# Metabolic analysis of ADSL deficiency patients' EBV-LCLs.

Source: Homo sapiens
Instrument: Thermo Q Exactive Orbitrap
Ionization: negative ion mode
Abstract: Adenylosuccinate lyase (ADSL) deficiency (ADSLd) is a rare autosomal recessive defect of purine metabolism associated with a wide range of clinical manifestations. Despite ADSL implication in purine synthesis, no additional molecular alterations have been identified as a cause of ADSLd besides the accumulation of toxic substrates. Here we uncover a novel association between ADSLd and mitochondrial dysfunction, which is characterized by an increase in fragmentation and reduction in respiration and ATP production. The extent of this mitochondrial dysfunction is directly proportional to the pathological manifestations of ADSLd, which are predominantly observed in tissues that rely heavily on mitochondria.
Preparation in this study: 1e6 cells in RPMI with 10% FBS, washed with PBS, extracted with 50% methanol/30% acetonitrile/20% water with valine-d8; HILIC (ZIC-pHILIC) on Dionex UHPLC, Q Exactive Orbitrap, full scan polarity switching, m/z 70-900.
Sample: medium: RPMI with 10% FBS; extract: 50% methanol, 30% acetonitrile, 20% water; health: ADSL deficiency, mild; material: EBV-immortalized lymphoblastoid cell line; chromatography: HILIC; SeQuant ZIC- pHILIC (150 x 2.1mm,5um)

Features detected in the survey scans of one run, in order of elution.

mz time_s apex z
73.030 603 4.8e5 -
276.064 603 1.6e5 -
195.906 603 1.6e5 -
313.001 603 1.5e5 -
272.884 603 1.1e5 -
298.046 603 7.6e4 -
378.973 603 7.5e4 -
94.971 603 5.3e4 -
273.008 605 2.8e5 -
230.040 605 2.7e5 -
397.005 605 9.6e4 -
196.054 605 7.7e4 -
322.114 605 7.6e4 -
207.036 606 4.7e5 -
357.077 606 2.2e5 -
94.030 606 1.1e5 -
325.126 606 7.1e4 -
129.092 607 7.0e5 -
335.095 607 4.0e5 1
503.147 607 2.0e5 -
145.077 607 2.0e5 -
808.120 607 9.7e4 -
93.018 607 7.9e4 -
156.030 607 5.5e4 -
172.062 607 5.2e4 -
366.152 608 1.1e5 -
334.106 608 6.9e4 -
280.983 608 5.8e4 -
128.072 608 5.4e4 -
145.055 610 7.1e5 -
113.036 610 5.3e5 -
103.999 610 5.2e5 -
125.900 610 3.8e5 -
239.077 610 3.7e5 -
403.556 610 2.0e5 -
145.085 610 1.4e5 -
119.035 610 1.1e5 -
692.252 610 5.9e4 -
144.078 610 5.6e4 -
145.066 611 7.1e5 -
145.044 611 4.7e5 -
649.216 611 4.1e5 1
817.267 611 1.7e5 1
433.072 611 8.4e4 -
112.999 611 7.1e4 -
107.050 612 1.8e5 -
143.916 612 1.1e5 -
243.039 612 1.0e5 -
329.078 612 1.0e5 -
115.921 612 1.0e5 -
524.201 612 1.0e5 -
475.148 612 9.9e4 -
183.018 612 9.0e4 -
225.077 612 9.0e4 -
283.155 612 6.8e4 -
101.072 613 3.7e5 -
356.150 613 3.7e5 1
635.200 613 2.4e5 1
265.021 613 1.7e5 -
321.024 613 1.4e5 -
109.041 613 1.4e5 -
149.097 613 1.2e5 -
205.160 613 1.0e5 -
137.024 613 9.0e4 -
84.046 613 7.1e4 -
329.124 613 6.8e4 -
139.077 613 6.2e4 -
229.044 615 6.0e5 -
125.036 615 5.3e5 -
467.149 615 4.1e5 -
201.019 615 3.1e5 -
107.025 615 2.3e5 -
371.131 615 2.2e5 -
94.993 615 9.4e4 -
149.024 615 7.1e4 -
125.900 616 4.5e5 -
145.073 616 2.4e5 -
132.043 616 1.9e5 -
145.014 616 1.7e5 -
171.848 616 1.5e5 -
803.252 616 9.3e4 -
383.194 616 7.8e4 -
127.015 616 6.7e4 -
213.049 616 6.5e4 -
277.115 617 6.5e5 1
105.936 617 5.4e5 -
97.041 617 1.7e5 -
145.038 617 8.4e4 -
155.035 617 7.7e4 -
158.046 617 5.9e4 -
187.004 618 9.8e4 -
214.049 618 9.5e4 -
97.030 618 8.3e4 -
468.152 618 6.1e4 -
78.959 618 5.0e4 -
153.028 620 6.4e5 -
129.056 620 5.0e5 -
111.020 620 3.9e5 -
125.900 620 3.5e5 -
86.025 620 1.7e5 -
82.030 620 1.1e5 -
453.134 620 8.7e4 -
487.179 620 7.9e4 -
263.100 620 6.7e4 -
183.066 620 5.7e4 -
179.071 620 5.2e4 -
98.025 621 6.7e5 -
285.082 621 4.5e5 1
321.079 621 1.7e5 -
489.131 621 1.0e5 -
145.087 621 9.4e4 -
131.031 621 8.5e4 -
131.062 621 8.4e4 -
87.020 621 6.1e4 -
103.004 621 5.9e4 -
305.012 622 5.5e5 1
273.008 622 2.1e5 -
341.109 622 1.8e5 -
215.029 622 1.2e5 -
397.005 622 8.4e4 -
167.054 622 5.9e4 -
219.209 622 5.6e4 -
352.136 622 5.1e4 -
126.020 622 4.8e4 -
177.023 623 1.8e5 -
193.021 623 1.6e5 -
343.062 623 1.4e5 -
140.035 623 6.2e4 -
125.061 623 6.2e4 -
99.020 623 5.7e4 -
105.002 623 5.5e4 -
245.067 623 5.5e4 -
73.030 625 5.1e5 -
258.993 625 1.4e5 -
216.024 625 1.2e5 -
313.001 625 8.9e4 -
249.055 625 8.4e4 -
302.073 625 5.2e4 -
219.088 625 5.2e4 -
209.067 625 5.0e4 -
76.970 626 3.5e5 -
298.985 626 8.8e4 -
378.973 626 7.4e4 -
283.079 626 5.9e4 -
364.957 626 5.9e4 -
220.083 626 5.2e4 -
140.986 626 5.0e4 -
172.025 626 4.9e4 -
95.980 627 5.6e5 -
96.009 627 4.7e5 -
156.943 627 1.7e5 -
166.957 627 1.3e5 -
206.950 627 9.5e4 -
222.765 627 8.3e4 -
181.014 627 7.8e4 -
233.924 627 6.6e4 -
224.763 627 6.2e4 -
72.993 627 6.2e4 -
94.971 627 5.4e4 -
173.118 627 4.9e4 -
232.925 628 5.1e5 -
116.929 628 4.5e5 -
664.119 628 4.4e5 1
173.957 628 4.4e5 1
162.960 628 4.0e5 -
96.978 628 3.9e5 -
146.046 628 3.9e5 -
80.917 628 2.4e5 -
184.968 628 2.4e5 -
78.919 628 2.3e5 -
188.939 628 1.6e5 -
126.905 628 1.3e5 -
195.906 628 1.3e5 -
140.919 628 1.2e5 -
272.884 628 1.1e5 -
206.047 628 1.0e5 -
180.813 628 9.5e4 -
146.966 628 8.5e4 -
313.932 628 7.8e4 -
155.947 628 6.9e4 -
262.908 628 5.5e4 -
209.082 628 5.5e4 -
139.040 628 5.4e4 -
312.012 628 5.3e4 -
169.051 628 5.0e4 -
154.947 630 6.4e5 -
228.932 630 2.9e5 -
235.954 630 1.8e5 -
252.884 630 1.4e5 3
122.968 630 1.4e5 -
294.904 630 9.0e4 -
140.978 630 8.5e4 -
334.897 630 7.9e4 -
222.915 630 7.8e4 -
331.556 630 7.7e4 -
198.023 630 6.7e4 -
117.929 630 5.8e4 -
167.071 630 5.7e4 -
202.072 630 5.7e4 -
172.062 630 4.8e4 -
194.906 631 7.0e5 -
74.025 631 4.0e5 -
174.955 631 2.9e5 -
142.917 631 1.2e5 -
208.935 631 1.1e5 -
132.030 631 7.5e4 -
456.006 631 6.5e4 -
371.066 631 5.1e4 -
372.023 632 1.6e5 -
368.038 632 1.6e5 -
254.882 632 1.4e5 -
229.072 632 1.3e5 -
207.087 632 6.6e4 -
253.145 632 6.3e4 -
321.131 632 6.0e4 -
260.129 632 5.8e4 -
223.109 632 5.6e4 -
174.947 632 5.4e4 -
181.087 632 5.3e4 -
214.071 632 5.2e4 -
267.160 632 4.9e4 -
210.932 632 4.9e4 -
236.078 632 4.8e4 -
278.001 633 3.7e5 -
350.041 633 3.0e5 -
193.072 633 1.6e5 -
411.090 633 1.0e5 -
273.992 633 9.8e4 -
227.093 633 9.4e4 -
114.936 633 7.6e4 -
116.935 633 6.3e4 -
115.051 633 6.2e4 -
257.103 633 5.2e4 -
244.119 635 9.9e4 -
196.098 635 9.4e4 -
231.087 635 8.2e4 -
344.024 635 7.9e4 -
120.046 635 7.4e4 -
269.140 635 5.6e4 -
283.119 635 5.2e4 -
204.051 635 5.0e4 -
173.045 636 2.9e5 -
679.108 636 1.2e5 -
216.088 636 9.3e4 -
329.124 636 8.4e4 -
174.077 636 6.8e4 -
209.013 636 6.4e4 -
177.034 636 5.8e4 -
140.072 637 4.2e5 -
657.126 637 2.4e5 -
189.077 637 1.4e5 -
517.165 637 1.3e5 -
366.991 637 1.3e5 -
135.541 637 1.1e5 -
196.867 637 1.1e5 -
406.002 637 1.1e5 -
371.987 637 1.0e5 -
228.099 637 9.4e4 -
653.141 637 8.5e4 -
128.072 637 8.2e4 -
635.144 639 4.8e5 1
184.061 639 2.5e5 -
113.025 639 2.4e5 -
262.087 639 2.1e5 -
304.061 639 1.9e5 -
288.067 639 1.6e5 -
194.869 639 1.4e5 -
369.987 639 1.3e5 -
169.066 639 1.2e5 -
386.003 639 1.1e5 -
153.533 639 1.1e5 -
143.046 639 1.1e5 -
254.079 639 9.6e4 -
110.985 640 3.8e5 -
87.009 640 3.4e5 -
145.051 640 2.8e5 -
76.521 640 2.7e5 -
99.045 640 2.7e5 -
153.036 640 1.7e5 -
519.076 640 1.5e5 -
207.103 640 1.4e5 -
666.130 640 1.2e5 -
475.113 641 7.1e5 1
146.062 641 6.4e5 -
125.900 641 3.8e5 -
145.996 641 2.8e5 -
146.057 641 2.7e5 -
146.033 641 2.6e5 -
257.078 641 2.4e5 -
146.093 641 2.3e5 -
367.990 641 2.0e5 -
203.056 641 1.5e5 -
217.072 641 1.2e5 -
491.078 641 6.3e4 -
233.067 641 6.1e4 -
497.094 642 5.2e5 1
100.041 642 3.1e5 -
357.134 642 2.9e5 -
215.056 642 2.3e5 -
331.046 642 2.3e5 -
127.897 642 2.1e5 -
321.088 642 2.0e5 -
71.014 642 1.1e5 -
186.026 642 7.3e4 -
231.051 642 5.9e4 -
80.965 644 4.9e5 -
305.045 644 2.9e5 -
144.067 644 1.3e5 -
184.002 644 1.3e5 -
102.053 644 1.2e5 -
234.979 644 1.1e5 -
273.092 644 5.8e4 -
809.157 645 5.6e5 1
202.003 645 5.2e5 -
129.020 645 4.0e5 -
115.004 645 1.9e5 -
684.085 645 1.6e5 -
250.094 645 1.5e5 -
116.047 645 6.2e4 -
331.056 645 6.1e4 -
146.064 646 7.1e5 -
293.100 646 5.4e5 -
146.029 646 5.4e5 -
73.030 646 5.0e5 -
125.900 646 3.9e5 -
146.025 646 2.5e5 -
484.117 646 1.9e5 -
183.971 646 1.3e5 -
170.046 646 1.3e5 -
146.066 647 6.0e5 -
506.099 647 2.3e5 -
831.139 647 1.8e5 -
338.067 647 1.7e5 -
71.014 647 1.3e5 -
688.111 647 1.0e5 -
201.981 647 8.8e4 -
267.072 649 2.6e5 -
245.971 649 2.6e5 -
471.106 649 1.1e5 -
146.013 649 1.0e5 -
130.096 649 7.5e4 -
101.024 650 4.6e5 -
261.073 650 4.3e5 -
359.045 650 3.0e5 -
243.062 650 2.3e5 -
189.040 650 1.8e5 -
229.072 650 1.4e5 -
528.081 650 1.2e5 -
259.083 650 9.9e4 -
266.005 650 9.7e4 -
131.013 650 8.0e4 -
200.056 650 7.6e4 -
271.083 650 6.1e4 -
320.011 651 6.4e5 1
175.061 651 4.3e5 -
208.020 651 4.1e5 -
199.007 651 1.4e5 -
205.832 651 1.2e5 -
221.150 651 8.6e4 -
170.090 651 8.6e4 -
197.082 651 6.6e4 -
241.996 651 6.1e4 -
273.992 652 2.0e5 -
185.046 652 1.0e5 -
397.989 652 9.8e4 -
123.057 652 9.0e4 -
245.103 652 7.9e4 -
140.986 652 7.0e4 -
139.976 652 6.9e4 -
216.088 652 6.8e4 -
244.119 652 6.3e4 -
159.103 652 5.7e4 -
219.051 652 4.9e4 -
110.025 654 1.2e5 -
225.100 654 1.0e5 -
313.985 654 7.7e4 -
278.001 654 7.1e4 -
206.047 654 6.9e4 -
153.056 654 5.6e4 -
154.947 655 4.0e5 -
131.046 655 1.9e5 -
350.041 655 1.5e5 -
252.884 655 1.2e5 -
208.935 655 9.7e4 -
154.062 655 9.6e4 -
411.090 655 9.3e4 -
199.061 655 8.1e4 -
170.102 655 6.3e4 -
211.098 655 5.8e4 -
145.014 655 5.6e4 -
72.993 655 5.6e4 -
105.936 656 5.6e5 -
232.925 656 3.4e5 -
173.957 656 3.1e5 -
174.955 656 2.2e5 -
235.954 656 2.1e5 -
162.960 656 1.8e5 -
195.906 656 1.7e5 -
193.018 656 1.6e5 -
228.932 656 1.5e5 -
